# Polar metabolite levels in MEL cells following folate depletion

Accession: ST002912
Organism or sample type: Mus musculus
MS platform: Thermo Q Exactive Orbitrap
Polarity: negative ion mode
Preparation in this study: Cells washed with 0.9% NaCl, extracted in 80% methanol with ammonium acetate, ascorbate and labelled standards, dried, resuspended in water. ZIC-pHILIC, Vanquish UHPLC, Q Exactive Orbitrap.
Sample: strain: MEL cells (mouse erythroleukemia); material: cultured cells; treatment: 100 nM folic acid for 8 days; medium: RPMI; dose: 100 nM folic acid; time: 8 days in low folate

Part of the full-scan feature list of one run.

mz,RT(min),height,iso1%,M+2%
228.942,19.22,4.0e5,-,-
683.779,19.22,3.9e5,77,-
449.862,19.22,3.6e5,-,-
931.029,19.22,2.6e5,-,-
874.053,19.22,2.6e5,-,-
347.865,19.22,2.5e5,-,-
452.854,19.22,2.4e5,-,-
367.859,19.22,2.3e5,-,-
122.962,19.22,2.0e5,-,-
123.013,19.22,2.0e5,-,-
601.806,19.22,2.0e5,-,-
187.956,19.22,1.9e5,-,-
189.008,19.22,1.8e5,-,-
229.024,19.22,1.7e5,-,-
229.046,19.22,1.6e5,-,-
85.752,19.22,1.4e5,-,-
367.865,19.22,1.3e5,-,-
697.776,19.22,1.2e5,-,-
188.933,19.24,5.3e5,-,-
817.403,19.24,3.6e5,-,-
454.353,19.24,3.4e5,-,-
134.974,19.24,3.2e5,-,-
567.832,19.24,2.8e5,-,-
957.189,19.24,2.7e5,-,-
355.903,19.24,2.7e5,-,-
333.900,19.24,2.6e5,-,-
760.760,19.24,2.4e5,-,-
505.835,19.24,2.3e5,-,-
655.293,19.24,2.2e5,-,-
185.972,19.24,2.2e5,-,-
123.004,19.24,1.7e5,-,-
352.863,19.24,1.6e5,-,-
96.978,19.24,1.5e5,-,-
228.820,19.24,1.3e5,-,-
692.787,19.24,1.3e5,-,-
83.726,19.24,1.1e5,-,-
100.989,19.26,3.8e5,-,-
538.822,19.26,2.5e5,-,-
369.387,19.26,1.9e5,-,-
253.928,19.26,1.9e5,-,-
122.932,19.26,1.4e5,-,-
522.865,19.29,3.2e5,-,-
303.910,19.29,2.6e5,-,-
291.896,19.29,2.5e5,-,-
420.866,19.29,2.5e5,-,-
719.434,19.29,2.4e5,-,-
726.781,19.29,1.9e5,-,-
332.902,19.29,1.8e5,-,-
362.892,19.29,1.8e5,-,-
188.956,19.29,1.6e5,-,-
470.840,19.29,1.4e5,-,-
188.872,19.29,1.2e5,-,-
256.237,19.29,9.0e4,-,-
439.864,19.31,2.2e5,-,-
188.855,19.31,1.6e5,-,-
146.980,19.31,1.6e5,-,-
271.946,19.31,1.5e5,-,-
100.952,19.31,1.3e5,-,-
292.909,19.31,7.2e4,-,-
346.889,19.34,1.6e5,-,-
150.963,19.34,8.8e4,-,-
503.825,19.34,6.1e4,-,-
228.923,19.36,2.5e5,-,-
644.788,19.36,9.6e4,-,-
288.888,19.36,7.0e4,-,-
266.930,19.38,4.5e5,-,-
188.949,19.38,4.2e5,-,-
84.991,19.38,8.6e4,-,-
434.845,19.38,7.2e4,-,-
100.990,19.41,2.5e5,-,-
311.892,19.41,2.3e5,-,-
417.857,19.41,2.0e5,-,-
262.908,19.41,1.5e5,-,-
830.054,19.41,7.7e4,-,-
240.950,19.41,7.2e4,-,-
372.895,19.43,3.1e5,-,-
364.875,19.43,1.3e5,-,-
246.930,19.43,6.6e4,-,-
673.771,19.45,1.8e5,38,-
746.749,19.45,1.3e5,-,-
799.732,19.45,1.2e5,54,-
156.955,19.45,7.5e4,-,-
693.767,19.48,2.4e5,-,-
640.783,19.48,2.2e5,-,-
587.800,19.48,2.2e5,-,-
567.804,19.48,1.4e5,-,-
147.030,19.48,9.8e4,-,-
342.884,19.50,1.7e5,-,-
620.787,19.50,1.7e5,-,-
832.717,19.50,1.2e5,-,-
461.839,19.50,9.8e4,-,-
668.767,19.50,8.9e4,-,-
885.700,19.50,7.7e4,-,-
794.734,19.50,6.9e4,-,-
87.045,19.50,4.2e4,-,-
628.775,19.53,4.6e5,14,-
562.802,19.53,3.6e5,-,-
840.708,19.53,2.3e5,-,-
134.986,19.53,2.2e5,-,-
779.736,19.53,1.7e5,-,-
726.752,19.53,1.7e5,-,-
946.672,19.53,1.5e5,-,-
302.891,19.53,1.0e5,-,-
194.953,19.53,6.9e4,-,-
146.966,19.53,4.6e4,-,-
359.872,19.53,4.2e4,-,-
734.740,19.55,2.0e5,-,-
116.929,19.55,1.8e5,-,-
701.754,19.55,1.4e5,-,-
500.826,19.55,1.4e5,-,-
648.770,19.55,1.3e5,-,-
787.724,19.55,9.7e4,-,-
681.758,19.55,9.3e4,-,-
409.359,19.55,8.0e4,-,-
160.965,19.55,8.0e4,-,-
454.841,19.55,7.3e4,-,-
293.899,19.55,6.7e4,-,-
140.966,19.55,6.0e4,-,-
363.861,19.57,2.8e5,15,-
284.899,19.57,2.5e5,-,-
856.681,19.57,1.8e5,-,-
750.715,19.57,1.5e5,-,-
96.978,19.57,1.3e5,-,-
595.786,19.57,9.8e4,-,-
636.761,19.57,9.5e4,-,-
689.745,19.57,9.2e4,-,-
962.645,19.57,7.9e4,-,-
656.757,19.57,7.5e4,-,-
392.882,19.57,6.2e4,-,-
180.959,19.57,5.8e4,-,-
583.777,19.57,5.6e4,-,-
394.861,19.57,4.9e4,-,-
344.854,19.57,4.2e4,-,-
96.985,19.57,4.0e4,-,-
472.810,19.60,4.8e5,-,-
538.781,19.60,3.0e5,-,-
424.830,19.60,2.5e5,-,-
644.748,19.60,2.4e5,-,-
383.857,19.60,1.7e5,-,-
578.775,19.60,1.6e5,-,-
286.917,19.60,1.3e5,-,-
766.689,19.60,1.0e5,-,-
474.808,19.60,6.9e4,-,-
326.910,19.60,6.8e4,-,-
664.744,19.60,5.5e4,-,-
328.889,19.60,5.5e4,-,-
288.896,19.62,2.2e5,-,-
282.904,19.62,1.8e5,-,-
222.924,19.62,1.6e5,-,-
660.722,19.62,1.5e5,-,-
379.835,19.62,1.3e5,-,-
434.815,19.62,1.3e5,-,-
371.848,19.62,1.2e5,-,-
594.749,19.62,1.1e5,-,-
516.800,19.62,8.1e4,-,-
532.774,19.62,8.0e4,-,-
348.876,19.62,6.4e4,-,-
388.869,19.62,5.9e4,-,-
322.897,19.62,5.4e4,-,-
477.813,19.62,5.3e4,-,-
485.800,19.62,4.8e4,-,-
178.935,19.65,4.6e5,-,-
554.757,19.65,3.0e5,-,-
488.784,19.65,2.7e5,-,-
220.945,19.65,1.8e5,-,-
450.789,19.65,1.4e5,-,-
187.935,19.65,1.1e5,-,-
676.698,19.65,1.1e5,-,-
238.890,19.65,1.0e5,-,-
610.725,19.65,8.8e4,-,-
440.804,19.65,8.8e4,-,-
116.955,19.65,8.5e4,-,-
490.781,19.65,6.8e4,-,-
556.755,19.65,6.2e4,-,-
309.874,19.65,5.9e4,-,-
253.907,19.65,5.2e4,-,-
388.854,19.65,4.9e4,-,-
404.842,19.65,4.3e4,-,-
266.914,19.65,4.0e4,-,-
344.864,19.65,4.0e4,-,-
410.836,19.65,4.0e4,-,-
278.882,19.65,3.6e4,-,-
112.963,19.65,3.6e4,-,-
180.933,19.65,3.2e4,-,-
137.025,19.65,2.9e4,-,-
250.920,19.65,2.7e4,-,-
304.870,19.67,3.6e5,-,-
216.932,19.67,2.1e5,-,-
570.731,19.67,1.9e5,-,-
504.758,19.67,1.9e5,-,-
384.817,19.67,1.9e5,-,-
161.958,19.67,1.9e5,-,-
244.932,19.67,1.0e5,-,-
426.810,19.67,9.8e4,-,-
548.747,19.67,9.5e4,-,-
269.881,19.67,7.6e4,-,-
202.941,19.67,7.6e4,-,-
158.951,19.67,7.4e4,-,-
692.672,19.67,6.9e4,-,-
506.756,19.67,6.2e4,-,-
